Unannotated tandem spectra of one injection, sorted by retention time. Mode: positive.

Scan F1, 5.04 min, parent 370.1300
85.063 / 8.2%
135.041 / 16.4%
170.065 / 8.8%
268.105 / 9.9%
274.131 / 9.1%
284.151 / 9.1%
289.059 / 28.6%
292.021 / 9.6%
293.077 / 11.0%
304.082 / 22.1%
305.283 / 8.8%
324.809 / 8.2%
340.080 / 32.6%
346.926 / 8.8%
350.032 / 8.5%
355.103 / 38.2%
358.002 / 9.9%
370.129 / 100.0%

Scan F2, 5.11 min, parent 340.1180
218.124 / 1.4%
249.202 / 1.6%
254.079 / 2.2%
268.059 / 2.3%
269.063 / 2.4%
275.068 / 1.4%
282.055 / 2.1%
282.083 / 6.1%
283.083 / 3.8%
308.092 / 1.4%
310.068 / 13.1%
311.073 / 2.9%
312.113 / 2.0%
324.093 / 4.0%
325.092 / 13.5%
332.215 / 1.4%
338.110 / 6.9%
340.118 / 100.0%

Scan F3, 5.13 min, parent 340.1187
201.166 / 5.2%
239.056 / 7.1%
252.063 / 7.0%
274.076 / 5.9%
275.072 / 5.8%
276.125 / 5.0%
282.077 / 10.2%
283.073 / 5.8%
289.075 / 4.9%
296.910 / 5.0%
310.066 / 18.8%
311.076 / 6.5%
314.929 / 6.4%
319.068 / 4.6%
323.915 / 4.6%
325.097 / 18.2%
338.109 / 21.6%
340.118 / 100.0%

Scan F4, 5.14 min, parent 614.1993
279.064 / 5.3%
283.094 / 27.3%
284.101 / 6.3%
339.075 / 5.4%
353.991 / 5.2%
354.095 / 100.0%
355.098 / 21.8%
372.101 / 6.0%
433.773 / 4.4%
515.669 / 4.6%

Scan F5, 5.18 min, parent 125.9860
84.958 / 100.0%
102.970 / 10.4%
111.025 / 6.0%

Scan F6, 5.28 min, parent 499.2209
131.055 / 3.3%
161.057 / 3.3%
185.135 / 4.4%
222.090 / 29.7%
223.094 / 5.5%
227.063 / 7.8%
240.106 / 3.7%
248.086 / 3.9%
300.084 / 3.7%
300.123 / 6.0%
313.173 / 4.4%
360.372 / 3.2%
426.169 / 20.8%
427.165 / 3.6%
430.014 / 3.4%
441.188 / 5.6%
478.513 / 3.3%
499.220 / 100.0%

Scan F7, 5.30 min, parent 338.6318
98.975 / 38.8%
116.985 / 48.8%
134.996 / 15.9%
135.080 / 16.6%
140.001 / 11.0%
158.013 / 39.4%
176.022 / 34.2%
216.114 / 23.5%
220.090 / 11.4%
229.101 / 11.6%
234.092 / 41.5%
243.097 / 34.6%
252.104 / 17.0%
264.098 / 21.2%
265.094 / 11.4%
273.111 / 27.5%
282.113 / 10.7%
337.105 / 100.0%

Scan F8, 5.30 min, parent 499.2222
131.049 / 3.7%
157.099 / 4.2%
173.098 / 3.7%
200.112 / 3.8%
222.091 / 28.0%
227.069 / 13.1%
240.098 / 4.1%
259.084 / 4.2%
287.187 / 3.9%
288.157 / 3.9%
300.097 / 5.0%
300.118 / 6.4%
395.185 / 7.5%
426.173 / 13.8%
427.167 / 5.8%
479.247 / 4.2%
497.119 / 3.9%
499.222 / 100.0%

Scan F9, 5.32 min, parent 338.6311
98.975 / 31.9%
107.084 / 14.5%
116.986 / 26.6%
134.997 / 28.8%
135.079 / 19.5%
140.003 / 23.8%
158.011 / 22.9%
176.024 / 51.8%
215.107 / 15.9%
216.114 / 25.5%
220.093 / 14.0%
229.099 / 28.0%
234.092 / 19.1%
243.103 / 25.0%
252.100 / 25.7%
259.113 / 15.9%
273.111 / 29.7%
337.106 / 100.0%

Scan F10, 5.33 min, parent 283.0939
81.029 / 3.8%
140.105 / 4.5%
145.020 / 4.5%
154.996 / 3.7%
188.115 / 5.1%
191.940 / 4.1%
196.113 / 3.7%
208.946 / 4.7%
209.122 / 4.4%
236.045 / 4.7%
243.099 / 6.3%
251.064 / 9.5%
258.892 / 4.0%
259.048 / 5.4%
272.071 / 4.2%
272.120 / 4.1%
281.120 / 4.0%
283.093 / 100.0%

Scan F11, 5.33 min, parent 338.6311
98.976 / 42.7%
116.986 / 43.7%
123.115 / 26.0%
134.999 / 17.0%
135.080 / 19.5%
153.009 / 15.5%
158.010 / 26.3%
176.027 / 17.3%
177.031 / 15.5%
188.124 / 22.0%
216.118 / 25.7%
222.086 / 17.3%
234.095 / 29.7%
243.099 / 18.0%
255.104 / 25.7%
264.109 / 16.1%
273.111 / 16.4%
337.104 / 100.0%

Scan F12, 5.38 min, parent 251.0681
251.068 / 100.0%

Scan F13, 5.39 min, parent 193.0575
116.061 / 9.1%
128.058 / 16.5%
135.039 / 14.3%
140.030 / 10.2%
146.958 / 12.4%
150.024 / 9.3%
152.031 / 11.5%
155.083 / 34.6%
161.038 / 19.5%
170.043 / 91.7%
174.210 / 9.3%
179.048 / 100.0%
181.980 / 11.8%
182.062 / 14.8%
184.051 / 12.1%
185.060 / 8.8%
191.071 / 13.2%
193.060 / 43.7%

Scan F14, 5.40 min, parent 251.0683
251.068 / 100.0%

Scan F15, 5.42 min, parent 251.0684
251.069 / 100.0%

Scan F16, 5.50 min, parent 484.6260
175.038 / 26.6%
187.036 / 9.5%
213.056 / 41.8%
228.076 / 11.2%
229.087 / 87.5%
230.091 / 20.8%
252.071 / 18.0%
253.075 / 13.9%
254.076 / 10.6%
259.100 / 13.4%
265.053 / 44.1%
270.081 / 9.3%
272.085 / 9.5%
301.015 / 26.4%
302.993 / 10.4%
370.086 / 68.3%
379.091 / 100.0%
380.091 / 18.7%

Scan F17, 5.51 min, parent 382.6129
155.086 / 4.0%
175.042 / 6.8%
187.041 / 5.7%
229.085 / 15.7%
248.061 / 4.2%
257.065 / 22.4%
266.070 / 69.4%
275.075 / 30.8%
285.042 / 6.2%
303.055 / 23.6%
304.058 / 5.8%
362.098 / 13.7%
371.104 / 100.0%
372.108 / 10.4%
380.109 / 41.2%
381.112 / 4.6%

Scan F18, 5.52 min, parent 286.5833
155.083 / 8.1%
170.043 / 5.5%
175.039 / 14.5%
183.078 / 9.0%
211.072 / 8.1%
213.052 / 4.9%
214.057 / 5.9%
229.086 / 43.3%
257.066 / 32.6%
266.071 / 72.3%
273.069 / 13.7%
275.075 / 100.0%
276.071 / 6.6%
285.044 / 5.7%

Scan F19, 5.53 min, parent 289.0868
161.034 / 5.4%
170.040 / 6.0%
175.040 / 7.6%
187.039 / 7.8%
211.074 / 5.3%
213.054 / 6.9%
229.088 / 30.0%
248.061 / 7.3%
251.067 / 7.3%
257.065 / 17.1%
259.065 / 6.7%
266.070 / 75.8%
266.299 / 4.3%
267.071 / 10.4%
275.076 / 100.0%
276.084 / 12.2%
285.043 / 8.2%
287.082 / 4.1%

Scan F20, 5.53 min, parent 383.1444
187.037 / 7.1%
211.071 / 4.1%
229.087 / 14.5%
230.088 / 4.3%
247.068 / 3.0%
257.066 / 11.6%
266.071 / 36.7%
275.075 / 21.2%
276.079 / 3.9%
281.081 / 3.3%
285.040 / 5.5%
303.055 / 16.3%
321.070 / 3.8%
362.106 / 6.4%
371.104 / 59.2%
372.109 / 7.6%
380.110 / 20.2%
383.145 / 100.0%

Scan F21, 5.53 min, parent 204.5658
109.100 / 11.4%
114.971 / 12.4%
137.096 / 14.0%
161.039 / 29.5%
162.030 / 12.4%
170.042 / 13.5%
172.027 / 27.0%
179.050 / 51.3%
181.017 / 20.2%
183.075 / 16.1%
185.064 / 20.7%
189.051 / 14.5%
191.036 / 16.6%
192.037 / 36.3%
193.057 / 100.0%
194.069 / 27.0%
195.036 / 10.9%
197.018 / 19.2%

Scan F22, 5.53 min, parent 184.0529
84.967 / 4.9%
100.986 / 5.5%
113.964 / 9.0%
133.043 / 4.7%
142.048 / 7.1%
142.985 / 6.2%
152.027 / 14.8%
152.191 / 5.8%
155.063 / 4.6%
158.069 / 4.9%
159.968 / 7.9%
161.035 / 62.7%
170.042 / 100.0%
172.043 / 7.0%
178.030 / 4.2%
179.048 / 34.0%
182.022 / 4.2%
182.052 / 15.6%

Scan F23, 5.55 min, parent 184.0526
113.964 / 8.8%
129.071 / 8.4%
134.022 / 16.3%
142.988 / 12.3%
152.032 / 31.2%
153.071 / 9.4%
159.970 / 18.6%
161.035 / 68.0%
162.007 / 9.2%
169.067 / 8.2%
170.042 / 100.0%
173.042 / 10.3%
174.970 / 8.6%
177.977 / 10.9%
178.213 / 8.2%
179.048 / 57.1%
182.051 / 12.8%
184.052 / 9.2%

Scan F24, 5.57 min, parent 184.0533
121.030 / 8.4%
130.075 / 11.6%
133.040 / 7.0%
133.980 / 9.7%
141.958 / 14.3%
142.049 / 13.0%
144.971 / 7.0%
152.025 / 23.0%
155.090 / 9.2%
161.037 / 63.8%
164.971 / 7.8%
170.043 / 100.0%
170.867 / 7.3%
177.914 / 10.3%
177.980 / 15.4%
179.049 / 70.0%
181.110 / 7.0%
182.051 / 46.2%

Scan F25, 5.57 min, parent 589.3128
81.033 / 26.5%
125.058 / 21.8%
183.101 / 10.3%
229.084 / 15.8%
257.068 / 14.6%
259.167 / 48.8%
266.075 / 19.7%
275.081 / 15.2%
277.180 / 9.3%
361.234 / 100.0%
362.108 / 15.6%
362.245 / 18.8%
365.136 / 8.1%
371.112 / 26.1%
372.114 / 8.8%
380.118 / 10.6%
476.142 / 38.4%
477.141 / 16.9%

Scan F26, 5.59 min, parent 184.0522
116.971 / 10.0%
129.069 / 13.7%
131.974 / 11.5%
132.017 / 7.2%
133.042 / 17.8%
142.981 / 12.6%
152.030 / 21.3%
159.970 / 9.1%
160.016 / 8.5%
161.039 / 74.8%
161.130 / 9.1%
170.041 / 100.0%
172.960 / 8.0%
173.047 / 10.0%
177.977 / 9.1%
179.047 / 21.7%
182.052 / 24.6%
184.056 / 10.9%

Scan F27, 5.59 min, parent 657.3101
132.982 / 3.2%
187.097 / 4.7%
227.091 / 15.1%
229.083 / 6.8%
245.131 / 14.6%
267.121 / 4.8%
271.133 / 4.5%
312.088 / 4.6%
313.095 / 4.5%
313.119 / 4.8%
383.164 / 3.4%
413.183 / 18.5%
414.181 / 3.7%
420.280 / 3.5%
431.143 / 3.3%
453.214 / 8.5%
525.137 / 3.4%
657.311 / 100.0%

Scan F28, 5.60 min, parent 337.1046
159.029 / 6.0%
189.053 / 6.0%
203.024 / 16.5%
221.015 / 6.0%
229.084 / 7.9%
242.922 / 5.8%
244.097 / 6.6%
261.055 / 6.8%
278.908 / 6.2%
291.165 / 6.4%
292.959 / 6.0%
294.916 / 9.8%
298.064 / 9.2%
300.891 / 6.8%
310.870 / 5.6%
315.099 / 6.4%
330.391 / 6.2%
337.101 / 100.0%

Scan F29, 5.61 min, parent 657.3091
193.086 / 2.5%
227.089 / 4.2%
227.129 / 2.4%
228.092 / 2.8%
229.086 / 3.0%
245.141 / 4.4%
274.087 / 2.3%
323.059 / 3.1%
334.107 / 3.1%
396.853 / 2.8%
413.175 / 14.8%
428.204 / 2.7%
453.221 / 7.1%
502.853 / 2.4%
541.302 / 2.7%
595.029 / 2.9%
599.697 / 2.4%
657.308 / 100.0%

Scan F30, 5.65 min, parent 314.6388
140.818 / 6.8%
149.061 / 29.2%
206.077 / 31.2%
207.115 / 6.8%
215.082 / 19.9%
218.113 / 12.6%
219.084 / 11.2%
227.121 / 7.2%
228.088 / 11.3%
231.106 / 10.7%
239.106 / 7.7%
240.111 / 100.0%
241.116 / 15.5%
249.116 / 52.9%
252.126 / 9.9%
262.104 / 14.6%
271.110 / 24.5%
283.120 / 7.0%

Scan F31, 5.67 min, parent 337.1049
202.062 / 6.1%
214.082 / 3.4%
219.069 / 3.5%
219.170 / 4.5%
229.084 / 6.2%
272.882 / 4.1%
281.076 / 4.4%
284.113 / 5.3%
284.757 / 3.5%
287.889 / 5.1%
305.195 / 5.1%
307.147 / 4.1%
314.156 / 4.1%
315.107 / 5.8%
320.946 / 4.0%
321.083 / 3.5%
335.131 / 5.1%
337.104 / 100.0%

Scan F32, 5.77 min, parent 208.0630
77.935 / 8.3%
84.961 / 13.9%
125.985 / 7.5%
143.997 / 6.7%
158.031 / 7.6%
162.009 / 7.0%
169.034 / 5.8%
176.042 / 11.8%
184.974 / 7.6%
185.048 / 100.0%
194.053 / 93.0%
195.032 / 6.0%
196.845 / 5.8%
197.059 / 8.3%
197.085 / 9.4%
199.061 / 16.5%
200.050 / 12.8%
208.064 / 94.3%

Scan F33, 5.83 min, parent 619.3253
259.165 / 4.3%
281.078 / 8.0%
359.184 / 10.2%
361.236 / 100.0%
362.238 / 20.2%

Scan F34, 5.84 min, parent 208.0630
84.960 / 21.6%
111.985 / 12.1%
125.986 / 13.1%
138.968 / 24.6%
149.016 / 17.1%
154.079 / 12.1%
167.022 / 17.6%
168.081 / 12.1%
171.081 / 13.1%
173.132 / 13.1%
185.048 / 100.0%
185.092 / 12.6%
189.038 / 16.1%
194.053 / 48.2%
194.095 / 11.6%
197.089 / 13.6%
200.051 / 24.1%
208.063 / 39.2%

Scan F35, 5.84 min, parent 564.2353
196.111 / 7.9%
259.099 / 12.1%
260.100 / 5.5%
266.158 / 6.6%
281.079 / 47.8%
282.082 / 10.2%
299.089 / 16.6%
301.087 / 4.5%
304.146 / 6.3%
305.251 / 5.0%
306.147 / 100.0%
307.147 / 16.9%
308.159 / 4.9%
324.155 / 6.0%
337.103 / 38.0%
338.102 / 4.4%

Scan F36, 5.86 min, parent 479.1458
107.048 / 5.5%
119.047 / 7.4%
120.081 / 15.0%
132.082 / 20.2%
190.074 / 6.2%
220.113 / 28.4%
238.123 / 9.4%
239.127 / 5.6%
249.109 / 19.1%
250.111 / 7.6%
251.068 / 100.0%
252.068 / 13.6%
266.063 / 10.8%
269.078 / 36.5%
360.159 / 42.3%
361.161 / 11.3%
371.121 / 6.1%
479.149 / 42.7%

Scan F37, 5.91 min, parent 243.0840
113.965 / 16.9%
116.002 / 12.9%
128.066 / 30.8%
131.050 / 19.2%
147.046 / 20.2%
153.064 / 19.2%
171.049 / 10.9%
171.082 / 25.5%
175.038 / 98.0%
189.057 / 34.1%
199.078 / 21.9%
203.038 / 18.9%
215.070 / 24.2%
217.088 / 25.5%
227.071 / 100.0%
232.075 / 41.4%
233.921 / 12.2%
241.075 / 24.2%

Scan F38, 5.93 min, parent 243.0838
97.992 / 38.5%
116.006 / 12.9%
128.060 / 15.7%
154.988 / 14.9%
159.971 / 11.6%
171.082 / 16.1%
175.040 / 100.0%
184.051 / 29.3%
187.040 / 12.5%
199.074 / 13.3%
213.080 / 12.0%
217.079 / 20.5%
219.082 / 13.7%
228.075 / 30.9%
229.066 / 19.3%
231.112 / 14.5%
232.081 / 18.5%
241.081 / 30.1%

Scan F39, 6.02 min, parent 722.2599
243.071 / 9.6%
261.073 / 10.4%
265.086 / 11.7%
273.062 / 12.2%
316.117 / 13.5%
336.123 / 9.6%
338.118 / 10.4%
364.117 / 25.7%
365.121 / 19.7%
385.048 / 12.4%
452.832 / 10.6%
466.704 / 9.3%
479.150 / 72.0%
530.146 / 15.8%
535.191 / 9.6%
650.210 / 28.0%
651.202 / 12.2%
722.263 / 100.0%

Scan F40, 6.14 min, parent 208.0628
84.959 / 12.7%
102.970 / 8.8%
125.988 / 17.3%
158.029 / 8.1%
162.047 / 7.9%
167.037 / 40.8%
167.069 / 8.6%
175.022 / 19.1%
176.042 / 100.0%
176.211 / 9.2%
184.969 / 19.3%
185.048 / 79.6%
188.045 / 9.2%
194.052 / 27.9%
199.057 / 12.9%
200.048 / 9.0%
206.065 / 7.5%
208.065 / 41.9%

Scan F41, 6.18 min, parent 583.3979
81.032 / 5.7%
163.151 / 4.2%
209.055 / 4.1%
243.174 / 28.2%
261.184 / 4.6%
303.192 / 100.0%
304.192 / 14.0%
337.108 / 4.8%
338.105 / 5.4%
368.851 / 4.7%
545.040 / 4.2%

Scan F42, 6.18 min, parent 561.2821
81.030 / 9.7%
163.149 / 6.4%
243.174 / 25.9%
273.063 / 5.2%
281.085 / 10.6%
301.053 / 7.3%
303.195 / 100.0%
304.198 / 13.6%
316.078 / 14.6%
375.079 / 4.6%
405.175 / 5.3%
418.120 / 7.2%
426.518 / 5.2%
490.020 / 5.3%
507.500 / 6.7%
520.808 / 5.9%
525.097 / 4.6%
527.901 / 5.2%

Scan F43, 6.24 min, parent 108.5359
86.006 / 25.7%
94.012 / 12.4%
96.007 / 100.0%
99.947 / 23.0%
105.016 / 21.2%

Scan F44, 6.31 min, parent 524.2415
267.099 / 31.8%
268.103 / 4.6%
280.131 / 100.0%
281.076 / 4.4%
281.134 / 13.2%
522.212 / 4.2%

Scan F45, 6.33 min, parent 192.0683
128.026 / 15.0%
134.063 / 9.6%
151.040 / 7.9%
159.035 / 25.8%
160.051 / 22.9%
161.035 / 13.7%
167.967 / 9.2%
169.052 / 10.4%
178.058 / 100.0%
179.043 / 7.1%
180.064 / 8.3%
181.067 / 13.7%
186.051 / 15.4%
187.033 / 6.2%
187.061 / 51.3%
187.104 / 10.0%
189.058 / 12.5%
190.068 / 20.8%

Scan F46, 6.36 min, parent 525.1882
173.061 / 13.7%
229.084 / 16.8%
245.084 / 49.2%
265.084 / 53.5%
266.086 / 19.9%
267.047 / 25.4%
267.100 / 100.0%
268.104 / 32.0%
281.076 / 62.5%
282.077 / 29.3%
299.091 / 35.9%
360.964 / 18.0%
374.087 / 17.2%
506.849 / 14.5%
508.987 / 14.8%
511.177 / 20.7%
523.170 / 19.9%
525.193 / 30.9%

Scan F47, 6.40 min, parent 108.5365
87.005 / 21.7%
88.617 / 8.3%
89.503 / 8.7%
96.207 / 6.7%
98.512 / 100.0%
98.602 / 17.9%
106.521 / 13.7%

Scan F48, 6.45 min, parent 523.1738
196.113 / 10.0%
208.116 / 5.5%
215.067 / 6.6%
265.085 / 41.2%
279.063 / 9.2%
281.077 / 50.8%
282.085 / 5.8%
282.160 / 11.6%
283.061 / 7.1%
299.087 / 18.3%
300.095 / 9.8%
300.931 / 5.5%
351.106 / 5.9%
399.133 / 9.5%
436.190 / 8.2%
498.489 / 8.7%
507.502 / 12.5%
523.173 / 100.0%

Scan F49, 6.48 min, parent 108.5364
95.015 / 100.0%
96.013 / 66.7%

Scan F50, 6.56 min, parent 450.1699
140.064 / 8.4%
169.085 / 6.4%
203.036 / 6.8%
222.091 / 23.0%
240.104 / 9.1%
251.067 / 47.9%
252.080 / 9.7%
308.977 / 6.4%
311.260 / 28.7%
326.853 / 6.4%
347.136 / 7.7%
412.769 / 10.6%
414.859 / 7.7%
419.493 / 10.6%
426.130 / 7.1%
427.057 / 7.5%
444.075 / 12.4%
450.166 / 100.0%

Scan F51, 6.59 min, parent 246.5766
131.047 / 12.2%
159.030 / 15.9%
186.034 / 21.5%
189.055 / 50.0%
190.056 / 15.0%
193.031 / 11.8%
195.053 / 19.5%
200.034 / 21.9%
201.042 / 34.2%
206.897 / 13.8%
208.054 / 21.1%
210.050 / 13.8%
213.935 / 17.9%
227.078 / 19.5%
233.072 / 14.6%
235.069 / 100.0%
243.053 / 25.2%
244.070 / 28.5%

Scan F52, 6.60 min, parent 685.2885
312.092 / 7.7%
331.189 / 36.4%
332.162 / 100.0%
333.165 / 20.3%
334.167 / 4.0%
354.137 / 8.6%

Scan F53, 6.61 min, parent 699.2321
324.126 / 11.8%
346.106 / 68.1%
347.110 / 15.7%
354.132 / 12.0%
376.115 / 100.0%
377.120 / 24.6%
394.124 / 6.3%

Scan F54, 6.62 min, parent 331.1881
84.958 / 5.0%
140.039 / 4.8%
188.975 / 3.3%
201.083 / 4.4%
207.134 / 4.2%
227.077 / 3.9%
239.942 / 4.1%
245.080 / 5.9%
245.119 / 6.8%
291.103 / 3.6%
295.096 / 4.1%
296.292 / 5.0%
311.046 / 3.6%
313.119 / 4.8%
315.171 / 3.4%
320.951 / 3.5%
329.116 / 5.5%
331.188 / 100.0%

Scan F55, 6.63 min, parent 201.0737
107.951 / 5.5%
136.079 / 6.7%
144.945 / 7.8%
147.077 / 6.3%
160.042 / 8.4%
164.047 / 7.1%
165.064 / 6.9%
169.058 / 9.2%
176.979 / 7.1%
178.058 / 98.7%
178.215 / 6.5%
186.003 / 6.7%
187.062 / 65.6%
189.055 / 11.7%
190.062 / 10.9%
194.988 / 12.8%
199.071 / 9.6%
201.074 / 100.0%

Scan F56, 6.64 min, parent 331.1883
149.057 / 5.8%
162.055 / 3.4%
200.771 / 3.5%
245.077 / 3.0%
245.114 / 8.0%
246.056 / 2.7%
281.353 / 3.2%
282.096 / 3.5%
287.061 / 4.4%
290.882 / 3.4%
294.054 / 3.2%
295.086 / 3.7%
296.301 / 4.4%
302.074 / 2.7%
305.087 / 3.0%
306.223 / 3.0%
312.176 / 2.7%
331.188 / 100.0%

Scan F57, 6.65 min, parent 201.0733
82.017 / 4.7%
140.030 / 7.6%
169.055 / 11.0%
172.042 / 4.9%
178.056 / 100.0%
181.061 / 4.9%
187.062 / 60.2%
189.053 / 7.8%
189.781 / 4.2%
190.066 / 10.9%
192.073 / 8.3%
194.076 / 4.3%
201.073 / 54.9%

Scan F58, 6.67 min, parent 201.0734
128.951 / 7.5%
131.973 / 4.9%
140.028 / 7.2%
145.971 / 5.4%
157.052 / 7.8%
158.968 / 10.0%
159.079 / 5.7%
160.046 / 5.8%
169.051 / 10.8%
176.049 / 7.7%
176.971 / 7.1%
178.057 / 73.7%
181.065 / 8.5%
187.063 / 100.0%
190.061 / 14.3%
191.067 / 8.9%
197.057 / 6.8%
201.074 / 28.8%

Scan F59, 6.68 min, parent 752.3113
265.086 / 5.7%
267.100 / 93.7%
268.105 / 9.5%
282.104 / 19.2%
285.110 / 31.5%
286.116 / 4.8%
291.107 / 57.5%
395.152 / 90.2%
395.655 / 48.5%
396.155 / 9.4%
404.155 / 16.6%
404.659 / 10.1%
508.203 / 100.0%
508.704 / 68.0%
509.207 / 23.7%
509.711 / 6.0%
511.210 / 22.1%
528.713 / 5.5%

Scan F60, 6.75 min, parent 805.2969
265.083 / 17.7%
313.140 / 4.1%
493.163 / 100.0%
494.165 / 32.6%
495.169 / 4.7%

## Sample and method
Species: Citrus sinensis
Instrument: maXis 4G
Study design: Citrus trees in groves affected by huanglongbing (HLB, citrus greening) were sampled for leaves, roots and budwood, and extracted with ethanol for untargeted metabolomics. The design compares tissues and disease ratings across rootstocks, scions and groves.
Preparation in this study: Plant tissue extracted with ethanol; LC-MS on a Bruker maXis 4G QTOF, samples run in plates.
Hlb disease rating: 1
Strain: Parson Brown
Health: Survivor
Genotype: rootstock: Sour Orange
Material: Roots
Project: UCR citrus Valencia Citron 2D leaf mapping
